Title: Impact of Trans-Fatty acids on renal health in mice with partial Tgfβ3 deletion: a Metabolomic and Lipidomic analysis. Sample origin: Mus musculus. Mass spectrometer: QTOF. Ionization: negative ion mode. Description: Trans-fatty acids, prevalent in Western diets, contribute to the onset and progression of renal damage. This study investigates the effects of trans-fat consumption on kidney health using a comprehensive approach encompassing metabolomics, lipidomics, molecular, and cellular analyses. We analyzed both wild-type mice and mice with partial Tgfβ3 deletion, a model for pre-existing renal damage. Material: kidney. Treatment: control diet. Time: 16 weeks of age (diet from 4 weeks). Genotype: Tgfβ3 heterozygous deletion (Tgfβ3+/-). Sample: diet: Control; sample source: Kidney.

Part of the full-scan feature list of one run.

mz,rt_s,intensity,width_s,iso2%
978.537,1012,1.6e3,30,-
930.585,1012,1.6e3,22,-
966.616,1012,1.4e3,20,-
986.713,1013,2.6e3,14,-
884.589,1013,1.5e3,16,-
944.665,1013,1.4e3,11,-
899.635,1013,1.2e3,25,-
876.677,1014,5.1e3,14,19
887.560,1014,1.5e3,40,-
655.564,1014,1.4e3,9,-
769.621,1014,1.3e3,27,-
965.616,1015,1.8e3,23,-
720.510,1015,1.7e3,13,110
975.571,1015,1.6e3,26,-
1009.553,1015,1.5e3,38,-
830.093,1015,1.4e3,113,-
1036.564,1015,1.2e3,43,-
737.490,1016,4.1e3,12,-
932.598,1016,2.5e3,33,-
706.563,1016,1.9e3,13,-
974.565,1016,1.6e3,28,-
822.578,1016,1.2e3,38,-
628.544,1016,1.2e3,11,-
1178.777,1017,5.0e3,14,30
898.633,1017,3.3e3,29,-
772.582,1017,1.7e3,33,-
1132.770,1020,1.6e3,15,-
870.665,1020,1.3e3,10,-
978.130,1021,3.0e3,57,-
180.974,1022,5.6e3,298,-
917.654,1022,1.3e3,29,-
770.569,1023,5.5e3,23,-
816.611,1023,3.0e3,44,-
1166.777,1023,2.7e3,11,-
814.574,1023,1.5e3,18,-
976.131,1024,3.9e3,116,-
891.628,1024,1.5e3,16,-
1120.769,1024,1.2e3,8,-
255.010,1024,1.1e3,22,-
851.675,1025,2.0e3,18,-
845.630,1025,1.6e3,28,-
702.544,1026,3.6e3,15,-
178.978,1026,3.5e3,256,-
1000.582,1026,2.2e3,38,-
165.939,1026,2.0e3,131,-
986.605,1026,1.3e3,35,-
968.101,1026,1.2e3,17,-
885.631,1026,1.1e3,64,-
847.653,1027,3.9e3,23,-
902.113,1027,2.3e3,62,-
979.130,1027,1.6e3,116,-
814.559,1027,1.6e3,11,-
904.112,1027,1.5e3,121,-
829.095,1027,1.4e3,56,-
907.623,1027,1.3e3,51,-
991.633,1028,2.5e3,34,-
90.998,1028,1.5e3,64,-
1152.797,1029,2.3e3,13,34
1001.587,1029,2.2e3,35,-
224.965,1029,2.0e3,227,-
795.634,1029,1.6e3,39,-
1023.569,1029,1.2e3,35,-
819.642,1030,1.5e3,21,-
704.557,1030,1.2e3,20,-
110.982,1031,1.4e3,130,-
527.447,1032,1.2e3,25,-
742.517,1033,1.6e3,16,-
992.635,1033,1.4e3,43,-
1084.711,1034,4.2e3,14,30
970.718,1034,2.2e3,13,-
896.639,1034,2.1e3,13,-
1006.699,1034,1.4e3,11,-
727.494,1035,2.6e3,18,-
764.385,1036,4.9e3,24,-
741.510,1036,3.8e3,18,-
960.603,1036,3.4e3,20,25
1069.635,1036,2.5e3,15,30
248.964,1036,1.4e3,90,-
202.930,1036,1.2e3,50,-
1152.697,1036,1.1e3,11,-
860.678,1037,1.9e3,21,-
685.563,1037,1.2e3,21,-
770.463,1038,3.5e3,16,-
766.383,1038,3.3e3,23,28
757.495,1038,2.1e3,18,-
760.434,1039,2.7e3,22,50
765.388,1039,2.5e3,23,-
731.495,1039,1.2e3,14,-
1337.866,1043,2.6e3,12,35
1150.782,1043,1.9e3,12,-
1383.872,1043,1.3e3,10,-
1004.724,1044,1.7e3,16,46
943.670,1045,1.6e3,30,-
870.664,1046,1.2e3,11,-
1037.157,1047,1.6e3,62,-
814.561,1047,1.6e3,28,-
903.114,1048,1.9e3,58,-
98.939,1048,1.3e3,47,-
873.667,1049,1.4e3,25,-
181.927,1049,1.3e3,34,-
252.997,1049,1.2e3,56,-
962.141,1049,1.2e3,60,-
812.660,1050,1.4e3,12,-
243.890,1050,1.2e3,52,-
924.648,1051,4.7e3,41,29
606.039,1051,2.7e3,53,-
755.076,1051,1.5e3,65,-
1036.748,1051,1.3e3,17,-
618.583,1052,2.4e3,12,-
655.563,1052,2.0e3,14,-
328.957,1052,1.4e3,23,-
1023.177,1052,1.2e3,47,-
732.576,1053,5.5e3,13,-
746.527,1053,4.2e3,13,84
127.870,1053,3.9e3,26,-
532.020,1053,3.7e3,24,26
828.094,1053,2.1e3,58,-
656.559,1053,1.9e3,14,-
1040.128,1053,1.7e3,24,-
761.509,1053,1.4e3,13,-
734.560,1053,1.3e3,14,-
745.445,1053,1.3e3,7,-
968.101,1053,1.2e3,26,-
413.002,1053,1.2e3,16,-
255.010,1053,1.1e3,20,-
295.991,1053,1.1e3,55,-
956.609,1054,3.9e3,15,27
355.029,1054,2.1e3,23,-
1036.156,1054,2.0e3,56,-
459.003,1054,2.0e3,20,-
820.594,1054,1.9e3,19,-
270.972,1054,1.8e3,183,-
743.448,1054,1.4e3,11,-
166.866,1054,1.2e3,31,-
654.560,1055,4.2e3,12,-
373.955,1055,2.8e3,22,61
680.057,1055,2.5e3,49,-
1042.121,1055,1.9e3,23,44
796.556,1055,1.8e3,19,-
607.039,1055,1.4e3,58,-
958.675,1056,1.7e3,11,-
447.977,1056,1.6e3,17,-
458.002,1057,5.5e3,26,-
845.681,1057,5.1e3,13,-
1038.154,1057,1.5e3,56,-
1022.175,1057,1.3e3,55,-
867.629,1057,1.3e3,89,-
967.103,1057,1.2e3,44,-
1041.126,1058,1.4e3,26,-
737.519,1058,1.3e3,16,-
730.570,1059,2.6e3,20,-
838.402,1059,1.4e3,8,-
752.597,1059,1.4e3,14,-
1034.734,1060,3.0e3,6,-
829.505,1060,2.8e3,8,37
858.458,1060,2.6e3,9,-
803.504,1060,1.9e3,11,-
846.625,1060,1.7e3,37,-
988.727,1060,1.1e3,8,-
792.610,1061,5.3e3,35,19
911.646,1061,2.6e3,19,-
848.430,1061,2.6e3,8,60
790.400,1064,4.7e3,11,75
767.531,1064,4.1e3,18,-
754.509,1064,1.3e3,19,-
863.685,1065,2.9e3,24,-
652.588,1065,1.7e3,15,-
846.558,1065,1.4e3,22,-
99.945,1065,1.4e3,33,-
729.505,1065,1.4e3,14,-
110.978,1065,1.2e3,6,-
1134.786,1066,2.7e3,12,27
786.448,1066,2.4e3,20,-
1070.701,1067,2.1e3,19,-
225.007,1067,1.5e3,11,-
492.970,1067,1.2e3,57,-
796.479,1068,3.2e3,21,-
1248.780,1068,1.6e3,10,-
644.598,1069,3.2e3,12,-
682.581,1069,3.1e3,28,-
753.506,1069,2.6e3,21,-
787.526,1069,1.7e3,18,-
976.584,1070,3.8e3,28,-
812.459,1070,1.6e3,26,-
1044.571,1070,1.5e3,24,-
967.633,1071,5.5e3,22,22
820.479,1071,3.3e3,15,-
1035.619,1071,2.6e3,20,-
821.629,1071,2.1e3,26,-
978.591,1071,1.9e3,35,-
961.615,1071,1.7e3,25,-
1029.601,1071,1.3e3,25,-
1066.551,1071,1.2e3,33,-
679.507,1071,1.1e3,9,-
771.637,1072,2.7e3,26,-
962.606,1072,2.3e3,27,-
689.536,1072,1.6e3,10,-
999.570,1073,2.2e3,23,-
922.658,1073,2.0e3,12,-
1045.575,1074,1.5e3,35,-
815.404,1074,1.3e3,24,-
1067.556,1074,1.3e3,27,-
998.565,1074,1.1e3,20,-
977.587,1075,4.2e3,25,-
805.583,1075,1.4e3,85,-
763.534,1076,1.4e3,9,-
822.630,1076,1.2e3,17,-
814.400,1077,2.6e3,22,-
754.575,1078,2.0e3,33,-
842.671,1079,2.0e3,14,-
802.570,1081,4.2e3,23,-
942.677,1082,1.4e3,16,-
828.692,1082,1.3e3,17,-
840.596,1082,1.1e3,27,-
1086.726,1083,1.7e3,11,-
861.675,1083,1.5e3,38,-
1022.176,1083,1.2e3,128,-
772.581,1087,2.1e3,23,-
974.620,1089,4.2e3,19,-
110.981,1091,1.2e3,73,-
779.575,1093,5.0e3,22,-
1051.151,1093,3.9e3,115,-
826.677,1094,2.2e3,13,-
872.682,1095,4.3e3,13,-
786.458,1096,2.3e3,14,-
766.401,1097,2.4e3,11,-
731.505,1097,1.9e3,12,-
768.399,1097,1.4e3,14,-
746.592,1097,1.2e3,11,-
776.429,1098,3.6e3,14,43
767.492,1098,2.2e3,7,60
1041.125,1098,1.5e3,112,-
1043.120,1098,1.1e3,124,-
777.521,1099,5.7e3,11,-
780.584,1099,2.2e3,59,-
695.595,1099,1.6e3,12,-
762.449,1099,1.3e3,11,-
252.996,1099,1.2e3,197,-
760.539,1100,1.2e3,12,-
137.900,1100,1.2e3,15,-
822.494,1101,1.3e3,19,-
807.520,1102,4.5e3,14,20
1050.150,1102,4.4e3,171,-
816.415,1102,2.6e3,16,78
826.445,1103,4.9e3,14,38
836.473,1103,3.2e3,16,-
902.647,1103,1.6e3,22,-
698.629,1105,2.5e3,13,-
736.573,1106,1.6e3,11,-
683.594,1107,5.5e3,11,-
734.591,1107,4.7e3,12,-
620.599,1107,2.3e3,11,-
1053.149,1107,2.3e3,160,-
833.510,1107,1.2e3,15,-
656.575,1108,4.8e3,11,39
748.542,1108,4.1e3,12,91
763.528,1108,2.1e3,14,-
745.465,1108,1.4e3,11,79
1024.581,1108,1.4e3,64,-
830.094,1108,1.2e3,137,-
1061.635,1109,2.2e3,57,-
1070.584,1109,1.8e3,59,-
834.526,1109,1.4e3,91,-
1003.602,1111,4.5e3,58,-
988.622,1111,2.8e3,56,-
847.646,1111,2.6e3,35,-
1052.690,1111,2.3e3,22,-
987.630,1111,1.6e3,61,-
797.653,1112,2.7e3,57,-
1093.570,1112,1.5e3,63,-
754.076,1113,2.2e3,291,-
861.687,1113,1.7e3,31,-
90.998,1113,1.2e3,70,-
1055.618,1113,1.2e3,26,-
958.621,1114,2.4e3,18,-
861.668,1114,1.8e3,23,-
1062.638,1114,1.5e3,68,-
704.619,1114,1.1e3,8,-
861.642,1115,1.7e3,31,-
126.936,1115,1.3e3,237,-
1113.171,1115,1.3e3,172,-
1002.597,1116,4.2e3,57,-
122.931,1116,1.2e3,81,-
1025.585,1117,2.4e3,58,-
989.622,1117,1.6e3,65,-
1092.566,1118,1.2e3,51,-
955.603,1119,1.5e3,12,-
924.673,1120,2.9e3,14,-
873.677,1120,1.2e3,10,-
684.592,1121,3.2e3,11,-
810.683,1121,1.8e3,9,-
646.614,1122,3.5e3,11,-
762.589,1123,2.4e3,11,-
757.518,1124,2.7e3,16,-
794.547,1124,1.3e3,12,-
879.706,1125,1.7e3,35,-
798.495,1125,1.5e3,14,-
802.445,1126,5.4e3,14,46
792.416,1126,3.7e3,14,60
812.474,1126,3.3e3,14,-
769.539,1126,1.5e3,14,-
785.521,1126,1.3e3,14,-
914.665,1127,2.5e3,44,-
788.465,1128,1.2e3,13,-
913.661,1130,4.7e3,42,-
860.636,1130,2.6e3,20,-
981.648,1131,1.7e3,41,-
225.916,1131,1.2e3,129,-
1040.126,1132,1.7e3,118,-
668.619,1133,3.7e3,12,-
1042.121,1133,1.6e3,133,-
822.602,1133,1.3e3,20,-
755.076,1135,1.7e3,321,-
734.372,1135,1.2e3,151,-
991.606,1135,1.2e3,47,-
680.057,1137,2.9e3,277,-
920.649,1138,2.4e3,17,-
673.557,1138,1.8e3,12,-
166.866,1138,1.5e3,189,-
990.605,1138,1.2e3,46,-
756.591,1139,1.7e3,24,-
816.576,1139,1.2e3,72,-
762.586,1141,3.2e3,13,-
789.543,1142,4.1e3,13,-
771.483,1142,4.0e3,14,81
787.539,1142,1.4e3,13,-
865.574,1142,1.2e3,9,-
736.586,1142,1.1e3,8,-
646.614,1143,5.6e3,13,13
859.524,1144,2.7e3,14,-
1094.929,1144,2.0e3,439,-
861.642,1146,1.3e3,11,-
1026.127,1146,1.2e3,225,-
666.639,1146,1.1e3,10,-
809.535,1147,1.8e3,18,-
765.558,1147,1.5e3,13,-
830.461,1147,1.2e3,13,-
771.638,1148,1.2e3,15,-
769.506,1149,3.0e3,14,-
1114.149,1149,2.0e3,161,-
818.432,1149,1.7e3,18,74
838.489,1149,1.4e3,21,-
1117.140,1149,1.3e3,178,-
828.461,1150,2.6e3,17,-
670.591,1150,1.8e3,10,-
697.611,1151,1.8e3,12,-
904.654,1151,1.4e3,27,-
330.952,1153,1.4e3,15,-
532.020,1154,4.7e3,280,-
1116.141,1155,2.0e3,151,-
871.691,1157,3.7e3,18,25
848.674,1157,1.8e3,53,-
180.917,1157,1.3e3,61,-
910.652,1157,1.2e3,47,-
1115.145,1158,1.8e3,159,-
1101.146,1160,1.4e3,194,-
243.890,1161,1.4e3,205,-
681.058,1163,2.0e3,243,-
105.014,1163,1.9e3,53,-
1126.168,1164,3.4e3,164,-
1096.193,1164,1.7e3,164,-
264.965,1165,5.0e3,373,-
1110.174,1165,1.9e3,170,-
911.656,1165,1.7e3,51,-
1028.605,1165,1.2e3,55,-
989.645,1166,1.8e3,46,-
1125.170,1167,3.3e3,163,-
1127.168,1167,2.1e3,163,-
1007.622,1167,1.7e3,56,-
1072.600,1168,1.7e3,46,49
756.075,1168,1.3e3,286,-
849.662,1169,2.6e3,38,-
991.636,1169,1.6e3,46,-
799.669,1170,2.9e3,38,-
1063.651,1170,2.2e3,47,-
1111.175,1170,2.0e3,145,-
1026.596,1170,1.4e3,46,-
1004.613,1171,4.5e3,45,-
1124.169,1171,3.5e3,161,-
1027.600,1171,2.2e3,41,-
995.664,1172,5.3e3,48,21
1097.194,1172,1.5e3,174,-
1095.587,1172,1.4e3,49,-
876.684,1172,1.3e3,97,-
851.662,1172,1.2e3,36,-
959.615,1172,1.2e3,42,-
1005.618,1173,4.9e3,43,-
682.634,1173,1.3e3,15,-
990.637,1174,2.9e3,43,-
1112.172,1174,1.8e3,179,-
1128.167,1175,1.4e3,187,-
608.037,1175,1.3e3,284,-
794.432,1178,1.8e3,13,-
606.039,1179,3.6e3,283,-
804.461,1180,2.6e3,13,50
814.490,1180,1.7e3,11,-
1100.147,1180,1.6e3,184,-
1098.189,1180,1.3e3,163,-
682.056,1180,1.3e3,253,-
796.430,1181,1.5e3,10,-
